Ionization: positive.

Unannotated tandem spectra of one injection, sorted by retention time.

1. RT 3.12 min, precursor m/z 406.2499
peaks = [(80.0522,9),(89.0587,47),(102.0672,31),(111.0708,17),(124.0804,10),(133.0867,100),(134.0853,15),(146.0953,11),(155.0762,10),(155.0956,23),(168.1040,10),(177.1140,49),(186.0215,14),(199.1319,12),(265.1748,18),(291.0483,15),(291.1655,9),(325.0725,10),(333.1042,11),(365.1372,10),(380.0762,9),(393.0226,11)]

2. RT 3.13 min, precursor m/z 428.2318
peaks = [(133.0824,11),(137.1033,8),(161.1289,5),(181.0508,6),(210.0862,7),(213.9774,7),(229.0749,7),(233.0823,8),(233.1137,8),(240.1096,7),(251.0981,6),(251.1196,8),(327.1224,7),(346.1030,8),(369.1280,8),(388.1597,6),(389.1259,8),(417.2376,6),(425.2300,9),(425.7269,20),(426.2598,7),(428.2289,100)]

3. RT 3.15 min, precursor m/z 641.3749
peaks = [(227.9327,5),(251.0560,5),(265.1634,4),(267.0856,6),(290.0984,5),(325.1928,8),(326.1980,5),(331.9482,4),(332.0835,4),(364.0595,4),(376.2046,4),(491.0766,7),(542.7220,4),(565.2877,5),(580.3439,4),(582.0359,5),(606.9717,5),(622.0520,4),(639.3167,8),(639.3708,6),(639.4401,5),(641.3716,100)]

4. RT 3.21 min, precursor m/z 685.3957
peaks = [(183.9457,79),(201.0363,65),(210.9249,88),(271.0898,82),(275.0495,76),(286.8800,88),(295.0748,79),(318.1012,68),(332.0919,71),(376.8573,68),(409.9413,74),(416.0747,68),(433.0669,85),(444.0175,65),(459.2023,82),(483.1704,79),(499.2247,74),(575.6146,76),(603.0239,91),(603.2043,100),(619.5580,100),(671.2606,71)]

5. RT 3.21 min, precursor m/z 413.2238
peaks = [(118.9839,8),(133.0828,18),(168.9634,10),(181.0530,10),(195.1187,8),(201.9110,10),(210.9828,9),(218.0791,8),(252.1590,8),(287.1290,12),(338.0416,8),(339.0020,8),(355.0398,8),(362.0120,10),(379.2496,8),(384.0088,10),(395.0294,8),(395.1607,10),(410.7216,10),(411.1498,10),(411.2045,13),(413.2208,100)]

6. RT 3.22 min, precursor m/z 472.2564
peaks = [(89.0620,6),(101.0580,4),(179.0322,4),(226.9963,4),(263.0541,3),(270.1227,4),(292.1201,4),(298.1638,4),(308.1115,4),(333.1735,4),(339.0085,4),(406.2070,3),(446.0500,4),(447.2500,4),(453.2704,4),(455.2446,4),(468.8165,3),(469.2631,6),(469.7440,5),(470.2039,4),(470.2727,4),(472.2557,100)]

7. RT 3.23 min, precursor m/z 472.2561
peaks = [(89.0579,5),(164.9825,5),(179.0650,5),(190.1199,6),(215.1254,5),(249.9095,6),(259.0868,6),(264.0848,5),(265.0181,6),(276.1534,5),(312.8651,6),(313.0859,6),(327.1764,7),(343.0290,10),(345.1196,6),(367.2737,5),(380.9436,5),(412.2120,8),(439.7605,6),(446.9574,6),(469.2499,16),(472.2573,100)]

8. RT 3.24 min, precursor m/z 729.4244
peaks = [(159.0185,7),(171.0317,6),(261.0757,4),(313.9746,6),(351.1299,6),(360.1498,5),(360.1767,6),(363.0721,12),(374.0031,4),(411.8340,6),(430.0411,6),(430.2286,5),(458.9170,6),(471.1853,5),(497.0826,6),(516.0297,7),(528.1443,7),(576.0266,5),(604.0945,5),(622.0300,8),(643.1580,7),(729.4240,100)]

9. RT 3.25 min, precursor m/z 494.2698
peaks = [(132.8593,4),(168.1104,7),(177.1157,4),(183.1298,5),(194.0889,4),(195.0145,5),(210.1156,5),(231.0919,5),(251.1359,5),(252.0640,4),(267.0475,4),(273.0393,5),(284.0707,5),(326.1215,4),(342.9160,4),(381.4460,4),(406.0238,4),(465.0631,6),(483.2716,10),(491.2546,12),(492.2851,4),(494.2698,100)]

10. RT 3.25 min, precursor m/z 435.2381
peaks = [(100.9926,6),(123.1155,5),(152.0356,6),(161.0581,6),(201.0181,5),(209.1305,5),(211.0245,6),(226.0827,5),(231.0323,9),(240.1339,6),(261.1730,5),(296.9767,7),(336.6533,10),(377.1808,7),(387.1248,6),(398.0205,7),(411.0663,8),(422.9273,6),(426.0717,7),(432.8571,10),(433.2231,6),(435.2422,100)]

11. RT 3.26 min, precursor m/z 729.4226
peaks = [(171.9549,7),(243.0678,8),(270.0771,10),(311.1300,6),(362.1034,6),(369.1269,6),(378.6681,7),(379.0784,6),(381.0365,7),(411.0342,8),(430.0929,8),(499.7277,5),(571.7930,6),(579.5031,10),(599.6558,6),(619.0435,5),(621.9755,6),(640.6963,7),(647.1584,6),(677.9432,7),(691.3588,8),(729.4277,100)]

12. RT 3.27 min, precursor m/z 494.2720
peaks = [(89.0582,5),(133.0869,10),(155.1003,5),(159.0148,5),(163.0796,5),(192.9052,5),(207.8626,5),(210.1105,5),(218.1082,6),(221.1402,6),(243.1218,9),(276.9127,5),(287.1303,7),(304.1292,5),(371.1860,6),(389.2198,6),(403.0446,5),(483.2752,10),(491.2556,11),(491.7943,10),(492.2780,11),(494.2683,100)]

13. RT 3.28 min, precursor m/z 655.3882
peaks = [(205.0407,7),(230.9580,6),(248.0879,6),(305.0971,7),(335.0355,6),(337.1388,6),(360.1791,6),(360.3699,7),(364.9298,7),(381.7679,6),(383.0141,7),(398.9332,7),(417.6523,6),(429.0853,6),(435.0412,6),(437.0044,6),(528.1050,6),(557.0914,6),(565.0786,7),(572.1053,7),(651.0334,8),(655.3876,100)]

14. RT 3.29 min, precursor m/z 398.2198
peaks = [(133.9747,6),(166.0334,9),(166.0884,6),(170.9720,8),(177.0048,8),(183.9568,7),(199.1185,6),(203.0817,9),(218.9295,7),(241.0769,6),(249.0120,7),(273.1140,5),(287.0715,6),(293.1115,6),(329.1878,6),(352.0464,7),(371.0276,6),(395.2102,6),(395.7275,6),(395.9572,8),(396.2371,10),(398.2200,100)]

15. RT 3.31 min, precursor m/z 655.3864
peaks = [(228.9023,6),(256.9989,5),(293.9376,5),(311.2812,6),(318.3355,5),(321.0622,4),(331.9487,4),(345.1249,6),(380.9089,5),(413.0845,5),(466.6570,5),(484.1226,4),(489.0614,6),(526.2318,4),(527.9766,5),(591.1266,5),(621.9993,5),(635.0149,5),(648.6771,7),(653.3768,9),(653.8503,5),(655.3852,100)]

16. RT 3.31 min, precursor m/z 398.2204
peaks = [(87.0442,9),(98.9822,10),(100.0826,7),(140.9858,7),(166.0923,8),(175.0988,10),(179.0202,10),(216.0352,10),(250.1709,10),(257.1024,11),(274.9346,9),(286.0891,8),(295.9849,8),(311.9637,12),(326.0792,8),(328.9596,12),(341.1646,9),(345.0411,9),(367.0288,12),(377.9562,9),(396.2289,24),(398.2199,100)]

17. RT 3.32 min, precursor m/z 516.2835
peaks = [(87.0433,6),(89.0602,9),(131.0004,8),(133.0861,8),(140.9828,6),(173.1193,7),(177.1135,10),(199.1264,5),(211.1697,10),(223.0606,6),(232.1273,5),(243.1490,6),(254.1447,6),(287.1257,6),(287.8746,6),(307.0251,6),(340.2178,6),(429.0184,6),(513.7936,9),(514.2410,6),(514.2740,6),(516.2866,100)]

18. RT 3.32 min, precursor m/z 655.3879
peaks = [(147.0694,8),(157.1213,6),(191.0659,5),(267.1272,6),(338.9933,6),(350.9741,6),(355.0378,5),(373.1530,5),(395.1069,5),(399.2027,7),(535.0469,6),(544.5328,5),(544.7032,5),(546.1825,7),(563.0706,7),(572.2847,5),(580.3074,9),(635.0114,7),(652.2936,6),(653.2314,5),(653.2783,7),(655.3887,100)]

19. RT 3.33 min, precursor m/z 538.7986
peaks = [(133.0842,7),(151.1147,6),(175.9963,7),(182.0677,6),(188.1051,8),(202.0910,7),(207.1056,5),(236.9161,6),(254.1484,6),(266.9261,6),(276.1580,7),(309.1938,6),(323.0234,8),(437.1877,10),(451.1822,7),(455.2047,6),(471.2968,7),(500.1743,6),(521.2619,6),(535.3230,6),(536.2811,11),(538.8019,100)]

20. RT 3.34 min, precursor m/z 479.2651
peaks = [(119.0864,8),(123.0832,6),(133.0871,6),(161.0655,7),(163.0966,6),(166.0913,5),(185.0787,7),(187.0582,5),(189.0523,6),(210.1213,7),(248.9639,5),(269.1588,6),(281.0056,8),(329.1245,6),(354.0151,7),(365.1775,6),(375.1092,6),(376.2105,6),(437.0350,10),(471.1465,6),(477.2723,9),(479.2641,100)]

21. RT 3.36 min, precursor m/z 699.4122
peaks = [(129.0350,8),(242.2228,9),(254.1098,8),(273.0855,8),(367.2179,6),(385.0203,8),(393.2412,7),(399.0650,6),(411.0210,8),(434.0330,7),(462.5619,9),(492.1647,6),(493.6590,6),(494.9572,8),(518.1010,6),(530.1098,8),(640.9928,11),(641.5266,9),(643.9787,12),(644.0283,18),(697.2574,19),(699.4081,100)]

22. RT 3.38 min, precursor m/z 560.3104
peaks = [(89.0581,6),(133.0896,4),(196.9472,4),(203.0726,4),(221.1345,4),(229.1289,5),(232.1285,4),(234.9202,4),(308.1673,4),(330.9207,5),(373.0383,5),(387.1667,4),(393.1844,5),(399.0725,5),(405.2109,4),(412.0461,4),(465.1820,6),(527.2647,5),(549.8224,12),(557.3021,14),(558.3271,10),(560.3109,100)]

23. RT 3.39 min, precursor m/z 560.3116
peaks = [(89.0594,11),(101.1050,6),(124.0707,7),(133.0858,16),(134.0882,6),(155.1024,5),(166.0937,8),(167.0746,6),(175.0928,8),(249.9881,6),(274.0152,6),(320.0442,6),(320.2125,6),(401.1004,10),(404.4057,9),(501.1119,8),(547.9960,6),(556.6606,7),(557.3010,13),(557.8127,12),(558.2411,9),(560.3075,100)]

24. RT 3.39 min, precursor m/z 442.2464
peaks = [(84.9573,8),(91.0526,8),(153.0990,8),(173.0962,9),(177.9853,11),(191.0520,10),(195.1086,8),(207.1021,13),(233.0470,8),(256.9269,7),(274.8841,9),(283.1649,7),(298.1563,8),(353.0855,8),(357.1049,7),(358.1612,9),(365.2147,9),(385.1113,11),(391.1925,7),(439.7316,17),(439.7621,11),(442.2496,100)]

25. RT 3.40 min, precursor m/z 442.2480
peaks = [(90.0668,6),(97.0631,10),(112.9926,6),(124.0820,6),(133.0848,9),(137.0599,5),(155.0968,6),(213.0180,5),(225.0927,5),(225.9825,6),(261.1019,5),(277.0887,5),(281.0587,5),(325.1336,4),(366.1566,5),(393.0866,6),(423.2469,5),(424.1723,5),(427.2180,8),(439.2331,10),(439.7347,8),(442.2508,100)]

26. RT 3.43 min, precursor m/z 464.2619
peaks = [(91.0555,9),(124.0802,8),(195.1111,11),(232.1236,9),(254.0868,7),(262.1015,9),(269.9976,9),(276.1628,9),(285.0747,9),(321.1720,9),(343.9736,8),(351.6658,7),(352.0426,9),(366.1245,8),(366.2024,8),(367.0204,7),(400.1910,8),(412.4963,9),(420.5172,8),(461.2547,20),(462.2534,14),(464.2578,100)]

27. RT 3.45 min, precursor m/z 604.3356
peaks = [(103.0390,7),(139.1073,5),(177.1128,6),(183.0995,6),(233.0565,6),(237.1727,5),(244.9345,6),(252.1714,7),(258.0924,5),(282.1065,6),(300.9636,5),(307.1663,8),(329.1576,5),(347.6700,6),(382.9874,6),(405.2174,7),(430.0273,6),(441.1532,8),(468.9616,7),(529.6330,6),(601.8596,16),(604.3388,100)]

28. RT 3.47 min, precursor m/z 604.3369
peaks = [(89.0674,11),(133.0848,15),(147.1067,8),(155.0967,17),(177.1101,10),(180.0704,9),(199.1227,11),(208.9473,8),(216.0664,9),(220.1245,9),(221.1367,19),(243.1539,20),(245.0887,11),(276.0111,10),(304.1489,10),(325.0578,9),(339.0395,9),(349.1140,9),(357.1490,9),(445.0279,11),(593.3570,13),(604.3331,100)]

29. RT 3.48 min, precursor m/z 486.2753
peaks = [(103.0753,8),(127.0356,8),(147.1044,9),(157.0621,10),(161.1018,8),(173.0647,10),(177.1133,26),(232.1308,9),(241.0879,9),(247.0906,16),(267.0497,10),(274.0875,11),(287.9513,9),(308.1768,9),(395.2291,9),(397.1299,8),(405.4927,10),(483.1984,20),(483.2579,8),(484.2025,9),(484.2805,9),(486.2754,100)]

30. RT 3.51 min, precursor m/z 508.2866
peaks = [(90.0611,7),(112.0873,9),(117.0476,7),(133.0895,9),(161.0563,8),(165.0849,14),(202.0296,8),(261.1561,8),(289.1607,11),(291.1948,9),(297.1519,11),(297.9306,8),(320.2744,7),(343.1634,8),(362.1927,8),(373.0134,13),(424.1341,8),(426.0957,8),(449.4396,8),(490.2507,8),(505.2676,20),(508.2839,100)]

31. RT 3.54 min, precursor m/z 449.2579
peaks = [(80.9492,7),(141.0682,8),(144.0646,7),(176.0737,9),(177.1152,10),(210.1167,14),(227.1269,10),(245.1340,19),(259.1388,8),(261.1518,9),(278.8957,8),(282.0962,7),(299.0273,7),(333.1228,7),(353.1636,8),(356.8931,9),(373.1062,12),(374.1850,8),(384.0794,8),(446.2666,9),(447.2337,16),(449.2545,100)]

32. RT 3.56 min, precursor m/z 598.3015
peaks = [(102.0655,9),(124.9977,11),(133.0842,12),(177.1183,13),(184.0736,100),(206.1299,9),(310.8521,11),(314.1096,9),(334.2355,11),(355.1480,9),(410.0064,10),(423.0162,10),(453.2432,9),(457.9922,9),(476.4753,11),(480.0736,11),(485.2838,10),(537.2869,12),(555.3503,11),(595.3624,31),(596.3682,37),(598.2941,55)]

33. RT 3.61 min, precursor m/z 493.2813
peaks = [(128.0650,6),(133.0835,7),(191.1537,10),(192.0306,6),(207.0493,7),(210.1286,7),(232.1322,6),(235.7941,7),(282.9968,6),(284.1683,5),(298.1562,8),(307.1182,6),(319.1568,6),(341.2042,6),(432.1626,5),(469.2328,6),(469.7172,6),(487.7456,6),(490.2511,10),(490.7734,14),(491.2646,8),(493.2825,100)]

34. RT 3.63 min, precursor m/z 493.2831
peaks = [(89.0541,16),(102.0651,7),(133.0732,6),(133.0893,20),(137.1142,6),(144.0767,7),(155.1002,8),(191.1180,7),(193.0158,11),(200.0697,7),(219.1227,7),(221.1396,10),(243.1220,7),(267.1909,7),(283.1590,8),(291.1801,8),(413.4950,9),(420.1594,7),(433.2266,8),(479.2834,7),(490.2700,7),(493.2817,100)]

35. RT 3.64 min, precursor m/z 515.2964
peaks = [(89.0625,8),(134.0917,14),(144.0732,9),(170.1453,8),(208.0754,8),(215.1371,8),(225.1404,14),(228.1030,10),(255.0811,9),(265.0948,11),(278.9868,9),(302.9368,7),(313.0233,7),(326.1341,8),(333.9299,9),(354.1004,9),(489.5986,9),(503.4160,7),(512.8782,8),(513.2896,12),(513.7932,11),(515.2931,100)]

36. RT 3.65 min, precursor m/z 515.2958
peaks = [(124.0826,9),(133.1001,8),(157.0666,8),(177.1067,7),(181.0610,7),(197.0143,7),(209.1514,8),(224.1320,9),(243.1581,10),(263.1083,7),(287.1160,10),(295.1140,9),(337.0531,9),(351.1426,7),(398.2597,9),(493.0805,8),(507.5865,7),(511.9374,9),(512.7847,8),(513.2842,56),(513.6194,27),(515.2966,100)]

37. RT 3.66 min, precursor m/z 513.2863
peaks = [(99.9900,46),(133.0844,41),(158.0074,49),(164.0993,59),(168.1031,52),(176.9670,46),(177.1125,44),(188.1016,100),(210.1041,48),(219.1360,44),(250.1508,49),(254.1474,89),(316.9582,62),(328.0506,48),(415.9868,41),(422.9810,52),(431.3452,75),(434.0335,44),(510.0276,43),(511.2782,80),(511.6187,95),(511.7779,51)]

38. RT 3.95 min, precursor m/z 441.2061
peaks = [(89.0568,8),(135.1142,5),(139.0738,5),(149.0187,6),(153.0929,6),(159.0946,10),(207.0630,9),(215.0604,9),(231.0534,6),(237.1420,6),(302.1389,5),(323.0558,11),(323.1843,5),(344.1734,7),(346.0709,5),(347.1558,7),(348.0171,8),(361.1876,7),(381.0140,5),(398.9344,5),(432.8723,5),(441.2064,100)]

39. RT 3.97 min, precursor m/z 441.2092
peaks = [(84.9567,8),(87.0441,8),(91.0519,7),(131.0681,6),(132.0772,6),(133.0845,9),(183.1186,11),(197.0518,7),(219.1312,8),(241.1291,7),(245.0728,11),(245.1725,7),(316.9655,10),(337.2385,14),(388.9850,10),(394.9786,7),(413.1491,7),(422.2707,9),(433.2119,9),(437.0598,6),(439.2050,7),(441.2063,100)]

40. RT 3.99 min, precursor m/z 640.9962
peaks = [(133.0884,78),(143.0330,78),(181.0580,88),(195.1398,91),(213.0803,78),(247.0015,78),(261.1460,75),(283.1746,72),(302.0660,94),(353.2424,91),(428.0839,91),(442.2512,72),(453.3326,72),(466.0692,72),(488.2285,75),(503.0766,78),(505.5655,75),(542.0272,81),(582.0043,72),(602.0012,100),(628.8122,72),(641.0006,81)]

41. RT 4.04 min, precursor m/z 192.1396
peaks = [(94.0653,3),(100.0691,4),(119.0495,25),(120.0531,5),(133.1071,4),(135.0433,6),(149.0647,3),(150.0127,3),(150.1691,3),(163.1143,4),(167.9762,5),(168.0590,4),(168.9785,3),(185.9933,3),(192.1386,100)]

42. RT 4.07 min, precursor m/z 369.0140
peaks = [(79.0505,51),(120.9738,53),(141.1260,36),(160.1116,41),(173.0858,56),(201.9810,37),(210.0199,48),(215.0432,48),(243.9281,34),(246.9249,36),(269.1033,36),(289.2940,48),(291.1036,47),(293.1757,47),(322.0797,56),(328.9959,71),(339.0115,77),(339.7579,42),(349.0000,100),(358.0154,78),(367.2230,44),(367.3171,38)]

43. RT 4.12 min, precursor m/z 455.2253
peaks = [(177.1109,8),(199.0970,7),(229.0272,8),(229.9989,9),(237.0373,6),(247.0807,7),(267.1241,8),(309.0010,6),(344.9656,7),(363.0155,8),(376.8846,7),(394.1690,8),(404.9500,11),(409.0919,6),(410.1692,7),(414.9947,6),(436.0111,11),(443.8587,6),(444.4377,9),(452.2599,12),(453.2429,16),(455.2240,100)]

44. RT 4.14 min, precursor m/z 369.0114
peaks = [(153.0939,68),(173.1194,61),(175.1523,66),(207.0290,45),(237.0315,48),(238.9428,48),(243.9435,70),(245.0234,50),(245.9292,91),(247.9379,84),(259.0828,84),(267.9771,52),(284.0891,48),(286.9879,50),(296.9517,55),(299.1151,66),(310.0939,66),(339.9999,57),(349.0038,91),(350.1160,52),(353.2206,48),(358.0041,100)]

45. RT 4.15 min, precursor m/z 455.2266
peaks = [(108.0937,7),(115.0084,6),(115.0758,5),(135.1169,6),(137.0587,5),(182.0861,6),(187.0640,6),(201.0122,7),(212.0958,5),(227.0043,5),(245.0724,5),(261.1109,5),(267.1219,5),(282.9892,5),(299.0849,5),(326.9810,5),(370.9312,5),(389.0880,5),(451.7910,5),(452.2606,12),(453.1887,11),(455.2286,100)]

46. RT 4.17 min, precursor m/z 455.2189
peaks = [(149.1012,45),(175.1119,48),(195.0024,66),(202.1008,45),(211.0281,64),(212.9737,73),(224.1488,66),(227.1331,64),(234.9652,66),(243.0897,77),(285.1212,68),(291.2712,48),(298.9695,50),(311.1560,75),(349.2168,52),(354.0940,52),(406.2618,50),(409.2387,48),(420.1910,50),(438.1901,50),(453.2571,100),(453.2945,50)]

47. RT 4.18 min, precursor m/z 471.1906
peaks = [(123.9940,8),(133.0837,10),(155.1011,8),(179.1089,10),(209.0516,22),(215.0652,13),(227.0603,19),(228.0637,8),(245.0715,18),(261.0540,9),(263.0814,25),(271.0953,8),(284.1375,10),(301.0973,23),(313.1318,12),(318.0357,9),(319.1063,12),(328.1267,9),(433.8782,9),(435.8441,9),(469.1891,8),(471.1929,100)]

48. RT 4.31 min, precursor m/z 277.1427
peaks = [(132.0350,11),(159.0945,6),(167.0580,12),(214.0464,10),(217.0775,8),(229.0372,13),(230.0027,7),(238.0580,8),(246.0024,6),(249.1116,9),(251.0820,25),(252.1172,9),(252.9070,6),(253.0289,10),(253.0796,6),(254.9599,6),(277.1409,100)]

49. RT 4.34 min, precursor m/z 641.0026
peaks = [(117.9972,22),(161.8781,21),(177.1183,41),(197.0477,23),(203.0909,23),(258.1155,25),(315.2028,29),(320.9727,38),(387.1116,24),(396.4828,36),(410.0832,22),(432.3975,26),(495.2378,30),(601.7894,32),(602.0144,54),(604.0590,22),(617.0431,28),(623.9550,32),(638.3607,26),(638.7077,26),(639.3668,46),(641.0009,100)]

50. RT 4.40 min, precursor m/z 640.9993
peaks = [(117.0844,26),(180.1052,34),(195.1081,34),(216.9488,30),(236.1042,33),(241.1403,31),(264.7620,31),(297.1392,32),(305.1282,45),(328.1868,39),(349.0770,27),(362.6722,32),(363.1188,27),(471.2253,36),(542.0298,33),(574.3067,27),(602.0189,79),(602.0744,58),(616.0905,28),(637.4019,42),(638.8987,40),(641.0068,100)]

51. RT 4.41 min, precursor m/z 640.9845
peaks = [(89.0619,76),(101.0540,54),(153.0445,52),(159.1156,54),(193.1118,50),(211.1352,64),(219.0555,64),(261.0052,62),(293.7000,78),(332.6661,52),(439.8646,66),(444.1207,54),(500.0365,62),(543.6552,88),(545.9860,52),(546.0352,54),(558.0511,52),(580.9199,78),(602.0043,100),(637.8716,52),(638.3772,68),(639.4071,66)]

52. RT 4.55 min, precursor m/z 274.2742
peaks = [(99.9852,7),(135.1143,6),(161.0168,9),(175.9797,8),(178.0111,7),(179.1069,7),(190.0883,9),(209.0601,7),(213.2479,6),(217.0248,9),(227.1014,8),(232.1073,6),(233.0611,6),(252.0906,10),(259.1670,12),(269.0728,5),(274.2708,100)]

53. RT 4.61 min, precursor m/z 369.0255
peaks = [(118.9807,41),(153.0837,41),(169.0231,43),(170.9688,39),(182.0842,46),(211.1332,41),(218.0896,48),(236.9716,34),(238.9301,54),(247.9364,100),(281.0967,51),(282.9894,62),(286.9752,69),(335.9991,44),(338.9907,54),(344.8901,39),(346.0475,38),(348.4330,61),(348.9974,52),(349.9954,46),(358.0106,84),(360.0132,49)]

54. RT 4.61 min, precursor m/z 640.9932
peaks = [(171.0751,34),(193.1294,43),(203.9603,36),(221.0766,49),(307.1116,33),(322.0847,43),(368.9596,41),(425.1762,33),(435.9802,33),(476.5316,42),(495.1313,37),(501.4542,34),(504.7229,38),(551.1923,33),(562.0085,70),(597.3352,34),(602.0240,91),(622.0291,57),(639.3239,37),(639.3920,39),(639.4538,37),(640.9942,100)]

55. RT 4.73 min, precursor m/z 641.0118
peaks = [(76.0760,21),(97.0671,20),(120.9784,18),(177.1163,20),(228.9636,19),(254.1464,20),(301.0804,19),(309.1869,22),(389.9923,19),(422.9650,18),(431.2394,18),(455.9781,24),(461.2076,17),(545.9219,17),(576.7839,24),(588.5634,18),(589.8400,20),(592.2789,18),(602.0278,100),(637.9731,25),(639.3358,31),(641.0029,87)]

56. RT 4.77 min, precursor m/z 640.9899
peaks = [(89.0595,82),(169.0327,38),(191.1331,36),(263.0689,34),(343.0532,40),(355.0717,48),(382.0859,49),(385.7156,36),(445.4863,38),(455.1876,40),(469.1835,37),(500.5347,40),(538.0030,49),(546.9995,34),(561.9025,34),(566.9088,53),(602.0338,37),(603.0150,41),(623.3531,47),(637.8863,38),(638.3782,47),(640.9912,100)]

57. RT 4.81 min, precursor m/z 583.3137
peaks = [(117.9859,9),(158.0938,12),(196.0417,7),(210.9340,9),(223.1442,9),(226.9585,8),(266.1623,9),(289.9364,8),(373.8442,9),(375.1783,11),(395.2138,12),(419.2356,11),(425.1555,8),(478.0786,11),(492.0779,9),(505.0193,8),(523.2678,8),(562.4208,8),(562.7891,15),(580.0776,11),(581.0693,9),(583.3087,100)]

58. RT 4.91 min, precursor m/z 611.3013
peaks = [(133.0914,7),(195.1164,11),(202.1157,8),(233.1421,6),(248.9489,7),(263.0683,6),(273.9138,9),(312.6644,8),(364.9865,8),(421.1299,7),(423.1958,7),(424.2655,8),(425.1970,6),(466.1635,6),(533.1368,7),(553.2388,6),(554.5682,6),(561.1447,7),(587.2067,6),(608.0162,10),(609.6863,11),(611.3074,100)]

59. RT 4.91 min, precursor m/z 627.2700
peaks = [(89.0605,16),(226.1292,8),(227.1285,20),(245.0753,9),(249.0660,10),(263.0825,8),(287.0807,11),(323.1081,9),(439.1707,15),(456.9955,13),(457.1760,9),(458.0021,8),(540.0196,8),(541.8074,8),(542.0150,12),(556.1071,8),(623.0344,10),(623.9608,12),(624.0346,100),(625.0402,18),(625.3357,13),(627.2765,56)]

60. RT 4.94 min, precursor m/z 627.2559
peaks = [(164.0952,9),(166.0988,8),(245.9355,15),(263.1122,9),(289.9449,13),(291.9522,10),(311.9524,12),(398.0374,8),(413.9728,9),(440.1563,8),(442.2489,9),(457.9892,14),(542.0156,11),(545.3935,10),(565.1076,11),(622.0495,8),(623.0294,9),(624.0314,100),(624.2830,18),(624.6069,10),(625.0408,18),(625.3216,15)]
